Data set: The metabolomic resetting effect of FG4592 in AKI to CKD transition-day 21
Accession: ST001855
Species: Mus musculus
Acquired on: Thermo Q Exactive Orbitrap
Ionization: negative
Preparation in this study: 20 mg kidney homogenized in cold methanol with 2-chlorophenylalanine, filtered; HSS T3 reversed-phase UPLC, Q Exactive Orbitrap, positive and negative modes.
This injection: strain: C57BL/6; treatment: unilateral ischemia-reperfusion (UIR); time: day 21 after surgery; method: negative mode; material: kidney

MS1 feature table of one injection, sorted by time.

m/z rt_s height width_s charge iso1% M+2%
187.087 515 1.3e5 4 - - -
228.160 515 8.0e4 11 - - -
150.000 515 2.7e4 13 - - -
387.239 516 5.1e4 7 - - -
363.019 517 1.1e5 4 - - -
401.218 517 4.1e4 8 - - -
349.003 517 3.1e4 6 - - -
410.222 517 1.5e5 4 1 20 -
190.050 517 2.9e4 24 - - -
383.211 518 2.0e5 4 1 16 -
335.023 518 2.7e4 3 - - -
355.140 519 8.7e4 4 - - -
627.410 519 5.3e4 3 - - -
600.391 519 5.0e4 3 - - -
256.077 519 2.5e4 12 - - -
130.050 520 2.1e5 4 - - -
112.984 520 6.4e5 6 - - -
134.046 520 5.2e5 2 - - -
169.061 520 2.8e4 45 - - -
381.102 522 4.3e4 4 - - -
129.018 523 2.0e5 190 - - -
273.171 523 7.0e4 14 - - -
225.007 523 3.4e4 3 - - -
373.151 523 2.7e4 4 - - -
135.893 524 2.0e5 84 - - -
348.149 524 3.3e4 3 - - -
167.836 524 3.1e4 19 - - -
183.102 524 2.8e4 11 - - -
209.118 524 2.8e4 13 - - -
117.018 524 2.8e5 10 1 6 -
197.020 524 2.6e4 6 - - -
433.228 525 5.7e4 17 - - -
136.027 525 3.3e4 14 - - -
173.117 525 9.5e4 44 - - -
437.216 526 4.7e4 14 - - -
116.070 526 5.9e5 3 - - -
134.046 526 5.3e5 2 - - -
370.232 526 3.7e5 15 - - -
405.205 526 1.1e5 19 - - -
469.154 526 5.8e4 15 1 33 -
125.899 526 2.7e4 5 - - -
137.023 527 3.0e5 62 - - -
269.140 527 3.7e4 15 - - -
117.018 527 2.7e5 6 - - -
432.224 527 2.4e5 21 - - -
371.234 527 5.8e4 12 - - -
250.018 527 2.5e4 21 - - -
407.202 528 3.8e4 8 - - -
277.119 528 3.1e4 3 - - -
323.125 528 3.0e4 3 - - -
198.113 528 2.9e4 7 - - -
406.209 528 2.8e4 20 - - -
191.068 530 5.0e5 4 1 5 -
389.059 530 7.8e4 4 - - -
136.015 531 3.5e4 5 - - -
125.899 531 2.7e4 6 - - -
188.092 531 2.5e4 43 - - -
112.984 532 6.2e5 4 - - -
243.160 532 4.7e4 22 - - -
150.041 532 2.6e4 12 - - -
150.000 532 2.6e4 11 - - -
134.046 533 5.4e5 7 - - -
286.166 533 4.9e4 5 - - -
229.144 533 4.0e4 22 - - -
116.070 533 5.7e5 6 - - -
309.171 533 3.3e4 20 - - -
135.893 534 2.2e5 16 - - -
414.214 534 5.6e4 4 - - -
359.151 534 1.3e5 4 1 26 -
112.984 535 6.0e5 2 - - -
202.090 535 4.7e4 4 - - -
253.145 536 4.6e4 9 - - -
361.202 536 3.1e4 4 - - -
116.070 536 6.0e5 6 - - -
227.128 537 8.4e4 23 - - -
200.128 537 6.5e4 5 - - -
181.086 537 4.4e4 10 - - -
387.239 537 3.3e4 3 - - -
112.984 537 6.7e5 6 - - -
117.018 537 3.1e5 16 - - -
337.039 538 7.3e4 3 - - -
125.899 538 2.7e4 5 - - -
141.922 539 1.3e5 5 - - -
273.135 539 3.0e4 6 - - -
207.069 539 2.9e4 3 - - -
275.187 539 2.6e4 5 - - -
243.124 539 6.1e4 7 - - -
389.161 540 1.7e5 5 1 27 -
298.166 540 4.1e4 4 - - -
363.178 540 2.8e4 8 - - -
313.120 540 1.5e5 7 - - -
986.576 540 6.0e4 5 - - -
393.216 540 3.6e4 5 - - -
162.030 540 2.7e4 71 - - -
357.240 541 3.4e5 4 1 20 -
130.050 541 2.5e5 56 - - -
401.218 541 3.4e4 8 - - -
255.160 541 2.6e4 16 - - -
116.070 542 6.0e5 3 - - -
410.222 542 2.4e5 3 1 23 -
420.236 542 1.8e5 5 1 25 -
300.182 542 9.1e4 9 1 21 -
382.133 542 4.7e4 4 - - -
241.144 542 3.3e4 20 - - -
457.165 542 2.8e4 3 - - -
267.108 542 2.6e4 6 - - -
375.131 542 4.1e4 3 - - -
314.123 542 3.2e4 6 - - -
224.129 544 3.7e4 8 - - -
367.213 544 2.9e4 22 - - -
132.055 544 2.9e4 29 - - -
986.635 545 4.3e4 4 - - -
112.984 545 7.1e5 9 - - -
383.211 545 3.4e5 4 1 20 -
174.055 545 4.5e4 6 - - -
242.943 545 3.7e4 24 - - -
164.926 545 3.1e4 43 - - -
244.985 546 1.5e5 12 - - -
180.988 546 8.5e4 11 - - -
401.088 546 7.1e4 4 - - -
931.708 546 2.8e4 3 - - -
337.039 546 2.7e4 4 - - -
349.003 547 1.3e5 4 - - -
414.214 547 4.4e4 3 - - -
447.188 547 4.1e4 6 - - -
116.070 547 6.2e5 9 - - -
240.994 547 5.5e4 3 - - -
135.970 548 2.5e5 108 - - -
152.045 548 2.9e4 11 - - -
117.054 549 8.3e4 414 - - -
406.022 549 4.5e4 4 - - -
606.245 550 8.6e4 3 2 49 -
404.105 550 3.1e4 18 - - -
465.145 550 1.2e5 4 1 19 -
189.076 550 3.2e4 32 - - -
230.057 550 2.8e4 4 - - -
316.213 551 3.2e4 13 - - -
225.080 551 3.7e4 5 - - -
294.139 552 4.2e4 4 - - -
229.054 552 1.6e5 6 - - -
125.898 552 2.8e4 10 - - -
116.070 553 5.9e5 3 - - -
117.018 553 3.0e5 9 - - -
112.984 553 6.5e5 4 - - -
269.140 553 3.1e4 7 - - -
337.039 554 5.2e4 5 - - -
315.175 554 8.8e4 3 - - -
607.253 554 9.3e4 4 2 58 -
166.043 554 4.0e4 22 - - -
125.899 554 3.5e4 7 - - -
369.196 554 2.9e4 4 - - -
222.113 555 5.1e4 5 - - -
410.222 555 3.5e4 3 - - -
347.244 555 3.3e4 6 - - -
446.183 555 2.6e4 3 - - -
141.054 555 2.5e4 56 - - -
112.984 555 6.4e5 2 - - -
116.070 555 6.2e5 4 - - -
136.998 555 2.8e5 110 - - -
349.003 555 1.6e5 4 1 15 -
403.177 555 6.0e4 3 - - -
149.987 555 2.9e4 60 - - -
155.009 555 2.5e4 95 - - -
134.046 556 5.6e5 11 - - -
96.959 556 4.5e4 2 - - -
125.034 556 2.4e5 43 - - -
226.966 557 4.8e4 200 - - -
387.203 557 2.6e4 4 - - -
112.984 557 6.5e5 5 - - -
117.018 557 2.8e5 4 - - -
313.120 557 1.8e5 7 1 22 -
294.954 557 3.4e4 68 - - -
169.061 557 2.6e4 39 - - -
510.235 558 1.6e5 9 1 30 -
343.140 558 5.1e4 4 - - -
150.040 558 2.5e4 4 - - -
134.046 559 5.5e5 3 - - -
379.234 559 2.6e4 67 - - -
116.070 559 5.9e5 1 - - -
151.025 559 2.5e5 48 - - -
321.044 559 4.6e4 3 - - -
125.042 559 3.1e4 27 - - -
152.045 559 3.1e4 12 - - -
185.117 560 4.8e4 50 - - -
125.899 560 2.5e4 3 - - -
439.144 560 1.8e5 3 1 24 -
100.039 560 2.7e4 12 - - -
124.039 561 3.5e5 199 - - -
150.000 561 2.7e4 13 - - -
162.076 561 2.5e4 35 - - -
87.007 562 4.4e5 62 - - -
142.050 562 3.4e5 258 - - -
433.187 562 2.5e4 3 - - -
315.040 563 3.2e4 6 - - -
167.931 563 3.0e4 36 - - -
116.070 563 6.1e5 4 - - -
125.899 563 3.4e4 4 - - -
150.041 563 2.7e4 4 - - -
309.993 564 2.5e4 6 - - -
136.890 564 6.4e5 84 - - -
